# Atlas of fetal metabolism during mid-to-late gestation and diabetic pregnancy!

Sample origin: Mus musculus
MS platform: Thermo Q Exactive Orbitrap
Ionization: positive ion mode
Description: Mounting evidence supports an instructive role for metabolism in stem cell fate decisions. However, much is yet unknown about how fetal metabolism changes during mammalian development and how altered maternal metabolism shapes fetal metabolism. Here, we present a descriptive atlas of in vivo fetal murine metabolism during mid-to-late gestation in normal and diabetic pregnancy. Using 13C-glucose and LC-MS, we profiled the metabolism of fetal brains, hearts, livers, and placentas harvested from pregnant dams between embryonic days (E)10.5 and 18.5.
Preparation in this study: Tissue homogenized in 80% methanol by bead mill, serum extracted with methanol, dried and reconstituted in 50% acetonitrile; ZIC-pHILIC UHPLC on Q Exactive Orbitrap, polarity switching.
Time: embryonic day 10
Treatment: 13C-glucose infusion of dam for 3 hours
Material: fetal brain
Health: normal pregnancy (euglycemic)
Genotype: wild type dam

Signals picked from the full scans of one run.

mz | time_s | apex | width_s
240.1216 | 18 | 5.3e3 | 27
388.3399 | 18 | 5.2e3 | 31
212.0627 | 25 | 5.2e4 | 27
267.1700 | 28 | 4.3e3 | 44
212.1297 | 31 | 4.6e4 | 27
212.0538 | 35 | 9.8e3 | 31
184.1072 | 35 | 6.6e3 | 44
396.9136 | 35 | 4.2e3 | 14
212.0899 | 38 | 1.2e5 | 44
258.2048 | 38 | 5.3e3 | 61
237.1839 | 45 | 4.0e3 | 20
89.0710 | 52 | 4.8e3 | 27
241.1433 | 52 | 4.4e3 | 51
194.1528 | 55 | 6.9e3 | 34
254.1484 | 55 | 5.7e3 | 44
526.4282 | 55 | 4.9e3 | 30
319.1645 | 55 | 4.7e3 | 24
135.0798 | 55 | 4.7e3 | 24
213.1309 | 55 | 4.6e3 | 13
239.1477 | 59 | 6.0e3 | 34
205.1425 | 59 | 4.7e3 | 20
214.9824 | 62 | 4.6e3 | 24
472.2059 | 65 | 6.2e3 | 65
150.0906 | 65 | 5.0e3 | 37
215.1563 | 65 | 4.6e3 | 37
241.2150 | 65 | 4.4e3 | 20
135.1162 | 69 | 7.1e3 | 44
137.9832 | 69 | 5.1e3 | 20
162.1116 | 72 | 4.9e3 | 37
854.5659 | 85 | 2.8e5 | 11
126.0787 | 85 | 2.3e5 | 12
834.5242 | 85 | 2.1e5 | 12
752.5539 | 88 | 2.9e5 | 20
860.6108 | 88 | 2.9e5 | 17
862.6258 | 88 | 2.8e5 | 17
78.5032 | 88 | 2.6e5 | 16
87.1750 | 91 | 2.9e5 | 31
84.3958 | 91 | 2.9e5 | 22
87.3989 | 91 | 2.6e5 | 14
778.5704 | 91 | 2.3e5 | 15
89.6176 | 91 | 2.0e5 | 20
84.0604 | 91 | 2.0e5 | 11
286.2724 | 93 | 2.9e5 | 23
355.3663 | 93 | 2.9e5 | 22
738.5038 | 93 | 2.9e5 | 14
141.1361 | 93 | 2.7e5 | 25
420.3446 | 93 | 2.3e5 | 11
78.2792 | 93 | 2.0e5 | 11
380.3347 | 93 | 2.0e5 | 22
89.8416 | 93 | 2.0e5 | 17
70.5697 | 96 | 3.0e5 | 22
81.6177 | 96 | 3.0e5 | 16
702.5018 | 96 | 2.9e5 | 22
196.1686 | 96 | 2.9e5 | 31
149.0226 | 96 | 2.9e5 | 42
105.0691 | 96 | 2.8e5 | 14
149.1317 | 96 | 2.8e5 | 23
377.3433 | 96 | 2.8e5 | 34
364.3402 | 96 | 2.6e5 | 22
70.8196 | 96 | 2.5e5 | 36
81.1698 | 96 | 2.5e5 | 16
498.3617 | 96 | 2.3e5 | 17
394.3505 | 96 | 2.2e5 | 25
285.2045 | 99 | 2.9e5 | 25
331.2462 | 99 | 2.5e5 | 11
224.1997 | 99 | 2.5e5 | 20
280.1978 | 99 | 2.3e5 | 20
240.2308 | 99 | 2.1e5 | 20
558.4187 | 99 | 1.9e5 | 22
317.2308 | 99 | 1.9e5 | 17
279.2304 | 102 | 2.5e5 | 28
242.2101 | 102 | 2.3e5 | 14
281.2150 | 102 | 2.0e5 | 17
209.1523 | 102 | 1.8e5 | 14
254.2467 | 104 | 3.0e5 | 20
507.4861 | 104 | 2.9e5 | 20
231.1578 | 104 | 2.6e5 | 17
329.2781 | 104 | 2.5e5 | 14
118.0647 | 104 | 2.5e5 | 25
121.0634 | 104 | 2.4e5 | 14
119.0479 | 104 | 2.3e5 | 20
454.2905 | 104 | 2.1e5 | 23
336.2491 | 107 | 2.9e5 | 25
329.3144 | 107 | 2.9e5 | 14
279.0921 | 107 | 2.9e5 | 25
288.3424 | 107 | 2.9e5 | 14
181.1213 | 107 | 2.5e5 | 14
249.1949 | 107 | 2.3e5 | 11
494.3214 | 107 | 2.2e5 | 14
115.0750 | 107 | 1.8e5 | 23
332.3144 | 107 | 1.7e5 | 17
327.3352 | 110 | 3.0e5 | 57
372.3087 | 110 | 2.7e5 | 14
229.1423 | 110 | 2.6e5 | 23
199.1319 | 110 | 2.6e5 | 20
453.4027 | 110 | 2.4e5 | 17
370.2929 | 110 | 1.9e5 | 14
225.1108 | 110 | 1.6e5 | 17
141.0903 | 113 | 2.5e5 | 26
767.5392 | 113 | 2.4e5 | 17
219.1119 | 116 | 2.3e5 | 14
183.1010 | 116 | 2.2e5 | 14
226.1426 | 116 | 1.9e5 | 23
203.1380 | 116 | 1.8e5 | 23
196.0958 | 119 | 3.0e5 | 11
167.1058 | 119 | 2.8e5 | 17
218.1376 | 119 | 2.6e5 | 11
143.1060 | 119 | 2.6e5 | 38
185.1163 | 119 | 2.3e5 | 38
230.1388 | 119 | 1.9e5 | 15
530.4201 | 119 | 1.7e5 | 11
137.0802 | 124 | 2.6e5 | 32
124.0865 | 124 | 2.3e5 | 18
509.2763 | 124 | 1.5e5 | 21
342.3094 | 127 | 2.8e5 | 60
302.2438 | 127 | 2.4e5 | 52
282.2152 | 127 | 1.7e5 | 27
125.0705 | 127 | 7.4e4 | 270
385.3403 | 130 | 2.6e5 | 70
152.0699 | 130 | 1.8e5 | 42
590.3571 | 130 | 1.7e5 | 52
162.1117 | 130 | 1.6e5 | 43
172.0960 | 130 | 1.2e5 | 56
215.1631 | 130 | 7.2e4 | 24
151.0958 | 133 | 2.6e5 | 40
168.1221 | 133 | 1.9e5 | 34
194.1166 | 133 | 1.3e5 | 245
100.0756 | 133 | 1.0e5 | 30
214.1425 | 133 | 6.1e4 | 34
197.0926 | 136 | 1.5e5 | 28
207.1580 | 136 | 8.7e4 | 34
156.1012 | 139 | 2.3e5 | 59
353.2642 | 139 | 1.8e5 | 49
172.1153 | 139 | 1.6e5 | 187
192.1962 | 139 | 1.2e5 | 21
132.1014 | 139 | 1.2e5 | 28
579.3658 | 139 | 9.9e4 | 25
383.3247 | 139 | 9.8e4 | 40
86.0602 | 139 | 9.2e4 | 65
72.0439 | 139 | 8.7e4 | 19
303.1119 | 139 | 7.9e4 | 28
120.0553 | 142 | 2.3e5 | 22
301.1054 | 142 | 1.3e5 | 34
282.3994 | 142 | 6.6e4 | 25
200.1272 | 142 | 6.2e4 | 56
784.3827 | 142 | 5.5e4 | 22
296.0972 | 142 | 5.2e4 | 37
136.0209 | 146 | 7.1e4 | 87
280.2152 | 146 | 6.1e4 | 31
509.1824 | 146 | 5.1e4 | 34
192.1412 | 149 | 1.4e5 | 25
282.3130 | 149 | 1.3e5 | 16
245.0984 | 149 | 6.6e4 | 37
223.1164 | 152 | 3.1e5 | 46
144.9815 | 152 | 2.9e5 | 41
282.2210 | 152 | 2.4e5 | 9
218.1740 | 152 | 1.4e5 | 34
146.9796 | 152 | 1.1e5 | 40
120.0652 | 152 | 9.0e4 | 47
102.0549 | 152 | 7.4e4 | 31
124.0519 | 152 | 4.9e4 | 18
214.2518 | 152 | 4.0e4 | 28
131.0697 | 152 | 3.2e4 | 25
192.0680 | 155 | 2.3e5 | 55
240.1427 | 155 | 2.2e5 | 46
130.0858 | 155 | 1.5e5 | 53
304.2101 | 155 | 1.2e5 | 64
272.2935 | 155 | 1.1e5 | 40
161.0913 | 155 | 7.5e4 | 34
188.0910 | 155 | 7.1e4 | 68
150.0576 | 155 | 6.8e4 | 25
397.2693 | 155 | 4.9e4 | 22
609.3417 | 155 | 4.3e4 | 15
155.0808 | 158 | 1.0e5 | 40
159.1121 | 158 | 9.7e4 | 56
404.3249 | 158 | 8.5e4 | 21
244.9964 | 158 | 3.7e4 | 34
197.0565 | 158 | 2.8e4 | 22
190.1065 | 161 | 3.0e5 | 229
176.1273 | 161 | 1.2e5 | 31
210.1090 | 161 | 1.0e5 | 49
210.1329 | 161 | 7.4e4 | 34
123.0401 | 161 | 7.3e4 | 41
154.0491 | 161 | 7.1e4 | 34
170.0916 | 161 | 6.6e4 | 34
148.0419 | 161 | 6.5e4 | 50
252.1428 | 161 | 5.5e4 | 130
261.1195 | 161 | 5.4e4 | 164
190.0490 | 161 | 5.4e4 | 120
97.0396 | 161 | 5.4e4 | 28
262.0227 | 164 | 1.1e5 | 40
166.1067 | 164 | 4.9e4 | 50
291.1900 | 164 | 4.5e4 | 31
148.0961 | 164 | 3.6e4 | 28
304.2982 | 164 | 3.5e4 | 31
380.0849 | 167 | 1.2e5 | 50
189.1227 | 167 | 5.8e4 | 62
175.0497 | 167 | 5.7e4 | 44
147.0757 | 167 | 5.6e4 | 28
250.0922 | 167 | 5.6e4 | 34
